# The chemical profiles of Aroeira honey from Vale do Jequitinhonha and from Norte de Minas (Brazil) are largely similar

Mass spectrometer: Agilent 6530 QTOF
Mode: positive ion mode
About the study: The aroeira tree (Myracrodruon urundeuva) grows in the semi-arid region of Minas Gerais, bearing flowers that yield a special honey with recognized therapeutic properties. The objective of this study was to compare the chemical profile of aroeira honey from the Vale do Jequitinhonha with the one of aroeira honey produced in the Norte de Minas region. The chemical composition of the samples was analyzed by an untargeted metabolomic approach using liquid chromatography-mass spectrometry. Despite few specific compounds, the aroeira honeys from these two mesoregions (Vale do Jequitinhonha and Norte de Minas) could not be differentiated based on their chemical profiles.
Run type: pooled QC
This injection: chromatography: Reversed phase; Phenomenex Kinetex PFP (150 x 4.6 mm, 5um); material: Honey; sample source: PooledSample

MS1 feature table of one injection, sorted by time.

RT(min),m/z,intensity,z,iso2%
2.40,118.050,1.8e3,-,-
2.40,396.151,1.7e3,-,-
2.40,426.159,1.4e3,-,-
2.40,114.091,1.2e3,-,-
2.40,481.213,1.2e3,-,-
2.41,704.212,4.7e3,2,-
2.41,397.044,4.6e3,-,-
2.41,211.071,4.6e3,-,-
2.41,355.109,4.6e3,-,-
2.41,547.145,4.4e3,-,-
2.41,486.182,4.2e3,-,-
2.41,739.157,4.1e3,1,-
2.41,452.125,3.9e3,-,-
2.41,261.029,3.9e3,-,-
2.41,337.021,3.8e3,-,-
2.41,525.667,3.2e3,2,-
2.41,622.169,2.9e3,2,-
2.41,614.681,2.9e3,-,-
2.41,606.189,2.9e3,-,-
2.41,305.074,2.8e3,-,-
2.41,775.133,2.6e3,-,-
2.41,290.081,2.6e3,-,-
2.41,505.633,2.5e3,-,-
2.41,435.636,2.3e3,2,-
2.41,695.707,2.3e3,-,-
2.41,499.074,2.3e3,-,-
2.41,738.149,2.2e3,-,-
2.41,759.164,2.2e3,-,-
2.41,729.156,1.9e3,-,-
2.41,433.022,1.9e3,-,-
2.41,369.086,1.7e3,-,-
2.41,280.055,1.3e3,-,-
2.41,202.039,1.2e3,-,-
2.42,295.113,3.9e3,-,-
2.42,270.065,3.3e3,-,-
2.42,776.233,2.9e3,-,-
2.42,140.986,1.7e3,-,-
2.42,938.286,1.6e3,-,-
2.42,857.762,1.2e3,-,-
2.42,143.056,1.2e3,-,-
2.42,613.163,1.2e3,-,-
2.43,161.029,3.6e3,-,-
2.43,152.025,1.7e3,-,-
2.43,131.018,1.3e3,-,-
2.43,865.245,1.2e3,-,-
2.44,201.050,3.6e3,-,-
2.44,544.136,2.8e3,1,-
2.44,312.128,2.7e3,-,-
2.44,649.219,2.7e3,-,-
2.44,192.045,2.6e3,-,-
2.44,132.065,2.2e3,-,-
2.44,221.034,1.5e3,-,-
2.44,973.324,1.1e3,-,-
2.45,294.119,3.6e3,-,-
2.45,282.075,3.2e3,-,-
2.45,487.169,2.5e3,-,-
2.45,245.051,1.6e3,-,-
2.46,102.091,2.5e3,-,-
2.46,198.969,2.3e3,-,-
2.46,173.028,2.2e3,-,-
2.46,345.059,1.5e3,-,-
2.46,492.139,1.2e3,-,-
2.46,148.062,1.2e3,-,-
2.46,266.123,5.0e3,1,-
2.46,263.063,3.6e3,2,-
2.46,182.997,3.3e3,-,-
2.46,130.086,2.5e3,-,-
2.46,344.088,2.0e3,-,-
2.46,208.063,1.9e3,-,-
2.46,152.986,1.6e3,-,-
2.46,112.076,1.5e3,-,-
2.46,278.086,1.2e3,-,-
2.47,515.145,4.7e3,2,-
2.47,180.087,4.2e3,-,-
2.47,489.102,4.1e3,1,-
2.47,153.055,4.0e3,-,-
2.47,311.074,3.9e3,-,-
2.47,176.092,3.8e3,-,-
2.47,256.082,3.3e3,-,-
2.47,146.023,3.0e3,-,-
2.47,141.055,2.2e3,-,-
2.47,133.063,2.0e3,-,-
2.47,264.075,1.9e3,-,-
2.47,371.087,1.9e3,-,-
2.47,434.620,1.7e3,-,-
2.47,181.088,1.6e3,-,-
2.47,238.072,1.6e3,-,-
2.47,532.143,1.4e3,-,-
2.47,596.673,1.1e3,-,-
2.48,110.033,5.0e3,-,-
2.48,605.176,4.9e3,-,-
2.48,107.049,4.7e3,-,-
2.48,137.060,3.9e3,-,-
2.48,274.107,3.7e3,-,-
2.48,155.026,3.6e3,-,-
2.48,364.085,3.5e3,-,-
2.48,101.024,3.3e3,-,-
2.48,167.031,2.2e3,-,-
2.48,758.233,2.1e3,1,-
2.48,351.105,2.0e3,-,-
2.48,797.231,2.0e3,-,-
2.48,630.223,1.9e3,1,-
2.48,175.040,1.9e3,-,-
2.48,236.060,1.9e3,-,-
2.48,345.100,1.9e3,-,-
2.48,125.060,1.8e3,-,-
2.48,105.070,1.7e3,-,-
2.48,379.033,1.7e3,-,-
2.48,167.070,1.4e3,-,-
2.48,120.066,1.4e3,-,-
2.49,163.039,4.9e3,-,-
2.49,205.052,4.7e3,-,-
2.49,541.152,4.1e3,-,-
2.49,282.118,4.0e3,-,-
2.49,195.065,3.7e3,-,-
2.49,119.049,3.7e3,-,-
2.49,405.140,3.2e3,-,-
2.49,361.084,3.0e3,-,-
2.49,243.086,2.9e3,-,-
2.49,255.096,2.9e3,-,-
2.49,354.608,2.8e3,-,-
2.49,121.063,2.8e3,-,-
2.49,208.066,2.7e3,-,-
2.49,613.195,2.5e3,-,-
2.49,307.012,2.4e3,-,-
2.49,173.042,2.2e3,-,-
2.49,565.175,1.9e3,-,-
2.49,187.063,1.8e3,-,-
2.49,103.040,1.8e3,-,-
2.49,141.053,1.7e3,-,-
2.49,919.291,1.6e3,1,-
2.49,113.071,1.6e3,-,-
2.49,159.076,1.4e3,-,-
2.49,261.099,1.4e3,-,-
2.49,197.044,1.2e3,-,-
2.49,196.062,1.1e3,-,-
2.49,694.190,1.1e3,-,-
2.49,648.236,1.1e3,-,-
2.50,259.084,4.7e3,-,-
2.50,161.060,4.5e3,-,-
2.50,403.124,4.4e3,1,-
2.50,189.055,4.3e3,-,-
2.50,291.040,3.1e3,-,-
2.50,179.071,2.9e3,-,-
2.50,369.119,2.5e3,-,-
2.50,333.093,2.1e3,-,-
2.50,1063.331,1.8e3,-,-
2.50,143.033,1.8e3,-,-
2.50,140.044,1.6e3,-,-
2.50,217.054,1.6e3,-,-
2.50,811.269,1.6e3,-,-
2.50,151.075,1.5e3,-,-
2.50,636.184,1.5e3,-,-
2.50,549.177,1.3e3,-,-
2.50,891.298,1.3e3,-,-
2.50,190.106,1.2e3,-,-
2.50,523.145,1.2e3,-,-
2.50,317.086,1.1e3,-,-
2.50,218.104,1.1e3,-,-
2.51,729.244,3.8e3,1,-
2.51,121.028,3.4e3,-,-
2.51,559.166,3.3e3,1,-
2.51,901.281,3.1e3,1,26
2.51,129.054,3.1e3,-,-
2.51,113.023,3.1e3,-,-
2.51,721.218,2.2e3,-,-
2.51,117.055,2.0e3,-,-
2.51,685.194,1.4e3,-,-
2.51,472.182,1.1e3,-,-
2.51,276.108,4.5e3,-,-
2.51,186.078,2.8e3,-,-
2.51,865.259,1.3e3,-,-
2.51,132.102,1.1e3,-,-
2.51,617.173,1.1e3,-,-
2.52,144.065,4.3e3,-,-
2.52,666.246,3.8e3,-,-
2.52,421.136,2.1e3,-,-
2.52,103.055,1.1e3,-,-
2.53,687.178,4.1e3,1,-
2.53,471.184,4.1e3,-,-
2.53,296.133,3.0e3,-,-
2.53,653.191,2.0e3,-,-
2.53,158.118,1.9e3,-,-
2.53,250.131,1.3e3,-,-
2.53,1643.517,1.2e3,-,-
2.53,828.298,1.1e3,-,-
2.53,230.102,1.1e3,-,-
2.53,444.173,1.1e3,-,-
2.54,1157.357,3.5e3,1,33
2.54,292.119,3.4e3,-,-
2.54,1319.412,1.9e3,1,53
2.54,338.156,1.4e3,-,-
2.54,100.076,1.3e3,-,-
2.54,1244.374,1.1e3,-,-
2.55,290.099,1.8e3,-,-
2.55,144.101,1.5e3,-,-
2.55,1481.464,1.5e3,1,-
2.55,320.146,1.4e3,-,-
2.55,280.138,1.4e3,-,-
2.55,1334.407,1.1e3,-,-
2.56,202.072,1.4e3,-,-
2.56,1172.354,1.3e3,-,-
2.56,1253.887,1.1e3,-,-
2.56,522.203,3.3e3,-,-
2.56,1019.815,3.0e3,-,-
2.56,515.146,1.5e3,-,-
2.56,1015.307,1.5e3,-,-
2.56,444.169,1.4e3,-,-
2.56,1343.415,1.4e3,-,-
2.56,558.086,1.4e3,-,-
2.56,596.170,1.2e3,-,-
2.56,412.179,1.1e3,-,-
2.57,185.042,4.6e3,-,-
2.57,374.166,4.5e3,-,-
2.57,686.203,3.5e3,2,-
2.57,397.044,3.4e3,-,-
2.57,274.078,2.8e3,-,-
2.57,853.256,2.7e3,-,-
2.57,210.077,2.6e3,-,-
2.57,946.274,2.5e3,1,-
2.57,848.255,2.3e3,2,-
2.57,166.056,2.3e3,-,-
2.57,929.280,2.2e3,2,-
2.57,349.129,2.1e3,-,-
2.57,1100.337,2.0e3,2,-
2.57,1091.332,1.7e3,2,-
2.57,1181.365,1.7e3,2,-
2.57,1108.325,1.4e3,2,-
2.57,228.088,1.4e3,-,-
2.57,577.107,1.4e3,-,-
2.57,187.070,1.3e3,-,-
2.57,947.784,1.2e3,-,-
2.57,219.018,1.1e3,-,-
2.57,321.050,1.1e3,-,-
2.58,204.087,4.7e3,-,-
2.58,938.286,4.2e3,2,-
2.58,614.680,3.9e3,2,-
2.58,129.065,3.4e3,-,-
2.58,379.120,3.3e3,-,-
2.58,349.071,3.3e3,-,-
2.58,435.637,3.0e3,2,-
2.58,420.162,3.0e3,-,-
2.58,114.055,2.8e3,-,-
2.58,767.229,2.6e3,2,-
2.58,622.168,2.5e3,-,-
2.58,452.111,2.4e3,-,-
2.58,385.093,2.3e3,-,-
2.58,298.112,2.1e3,-,-
2.58,849.771,1.8e3,2,-
2.58,687.720,1.8e3,-,-
2.58,1027.299,1.8e3,2,-
2.58,856.242,1.7e3,2,-
2.58,126.055,1.7e3,-,-
2.58,1010.308,1.7e3,2,-
2.58,694.187,1.6e3,2,-
2.58,124.997,1.6e3,-,-
2.58,775.217,1.4e3,-,-
2.58,302.137,1.4e3,-,-
2.58,396.036,1.4e3,-,-
2.58,497.148,1.2e3,-,-
2.59,114.091,4.6e3,-,-
2.59,416.166,4.6e3,-,-
2.59,301.141,4.1e3,-,-
2.59,703.196,4.1e3,2,-
2.59,356.147,3.4e3,-,-
2.59,440.178,3.1e3,-,-
2.59,280.103,2.4e3,-,-
2.59,184.074,2.3e3,-,-
2.59,122.097,1.9e3,-,-
2.59,106.065,1.7e3,-,-
2.59,1262.391,1.7e3,1,-
2.59,867.241,1.5e3,-,-
2.59,694.192,1.4e3,-,-
2.59,198.969,1.3e3,-,-
2.59,1352.419,1.2e3,-,-
2.60,1013.317,4.9e3,1,-
2.60,1019.310,3.3e3,-,-
2.60,1190.369,2.8e3,-,-
2.60,1271.392,1.8e3,2,-
2.60,937.269,1.4e3,-,-
2.60,1182.878,1.2e3,-,-
2.61,692.203,1.5e3,-,-
2.61,773.107,1.3e3,-,-
2.61,678.216,1.1e3,-,-
2.62,1199.360,1.3e3,-,-
2.62,1337.419,1.3e3,-,-
2.62,602.229,2.4e3,-,-
2.62,184.069,1.9e3,-,-
2.62,285.053,1.6e3,-,-
2.62,270.098,1.6e3,-,-
2.62,1355.429,1.3e3,-,-
2.62,1532.990,1.3e3,-,-
2.62,1030.828,1.1e3,-,-
2.63,1288.390,2.9e3,2,-
2.63,1175.372,1.8e3,-,-
2.63,1272.912,1.7e3,2,-
2.63,225.079,1.1e3,-,-
2.64,1532.481,1.5e3,-,-
2.65,1361.424,2.3e3,2,-
2.65,1198.859,1.5e3,-,-
2.65,129.054,1.3e3,-,-
2.65,156.076,1.0e3,-,-
2.66,482.186,4.4e3,-,-
2.66,1117.331,4.2e3,2,-
2.66,1063.266,2.8e3,1,-
2.66,687.216,2.6e3,1,-
2.66,1101.351,2.3e3,2,-
2.66,439.054,2.2e3,-,-
2.66,1191.370,2.1e3,-,-
2.66,901.213,2.1e3,-,-
2.66,871.250,2.1e3,-,-
2.66,704.199,2.1e3,2,-
2.66,549.146,1.1e3,-,-
2.66,549.094,1.1e3,-,-
2.67,865.247,4.4e3,2,-
2.67,849.268,3.7e3,1,-
2.67,248.113,3.4e3,-,-
2.67,1190.872,3.1e3,-,-
2.67,110.071,2.9e3,-,-
2.67,358.150,2.0e3,-,-
2.67,275.993,1.7e3,-,-
2.67,946.776,1.6e3,-,-
2.67,221.020,1.4e3,-,-
2.67,445.121,1.2e3,-,-
2.67,1442.957,1.2e3,-,-
2.67,451.110,4.9e3,2,-
2.67,288.108,4.5e3,-,-
2.67,613.163,4.1e3,-,-
2.67,111.049,3.5e3,-,-
2.67,280.094,3.5e3,-,-
2.67,305.081,2.9e3,-,-
2.67,337.108,2.5e3,-,-
2.67,305.137,2.4e3,-,-
2.67,124.076,2.4e3,-,-
2.67,218.102,1.8e3,-,-
2.67,540.230,1.7e3,-,-
2.67,548.152,1.5e3,-,-
2.67,407.106,1.5e3,-,-
2.67,266.124,1.3e3,-,-
2.67,126.057,1.3e3,-,-
2.67,351.124,1.2e3,-,-
2.67,124.039,1.2e3,-,-
2.68,396.186,4.1e3,-,-
2.68,705.186,4.1e3,1,-
2.68,381.133,3.7e3,-,-
2.68,286.093,3.6e3,-,-
2.68,416.167,3.6e3,-,-
2.68,205.082,3.3e3,-,-
2.68,508.162,2.9e3,-,-
2.68,533.142,2.8e3,-,-
2.68,188.092,2.5e3,-,-
2.68,597.187,2.2e3,2,-
2.68,532.638,2.2e3,-,-
2.68,287.124,2.1e3,-,-
2.68,382.138,2.1e3,-,-
2.68,142.087,2.0e3,-,-
2.68,761.227,1.9e3,-,-
2.68,257.056,1.9e3,-,-
2.68,522.211,1.8e3,-,-
2.68,453.115,1.7e3,-,-
2.68,513.122,1.7e3,-,-
2.68,273.105,1.7e3,-,-
2.68,198.109,1.6e3,-,-
2.68,304.102,1.5e3,-,-
2.68,351.074,1.5e3,-,-
2.68,127.074,1.4e3,-,-
2.68,270.101,1.4e3,-,-
2.68,398.156,1.3e3,-,-
2.68,423.086,1.3e3,-,-
2.68,376.161,1.1e3,-,-
2.68,235.060,1.1e3,-,-
2.69,394.171,4.4e3,-,-
2.69,354.108,4.1e3,2,-
2.69,530.163,3.4e3,-,-
2.69,379.176,3.4e3,-,-
2.69,185.038,2.5e3,-,-
2.69,1047.291,2.2e3,-,-
2.69,379.033,2.1e3,-,-
2.69,368.110,2.1e3,-,-
2.69,321.050,2.0e3,-,-
2.69,306.154,2.0e3,-,-
2.69,135.046,1.6e3,-,-
2.69,367.167,1.6e3,-,-
2.69,511.125,1.6e3,-,-
2.69,288.144,1.6e3,-,-
2.69,511.165,1.6e3,-,-
2.69,423.075,1.5e3,-,-
2.69,350.145,1.3e3,-,-
2.69,452.175,1.3e3,-,-
2.69,107.051,1.0e3,-,-
2.70,397.043,4.8e3,-,-
2.70,614.181,4.3e3,2,-
2.70,146.118,4.0e3,-,-
2.70,112.076,3.4e3,-,-
2.70,274.130,3.2e3,-,-
2.70,110.062,3.1e3,-,-
2.70,143.082,2.7e3,-,-
2.70,245.052,2.5e3,-,-
2.70,434.120,2.4e3,-,-
2.70,280.059,2.4e3,-,-
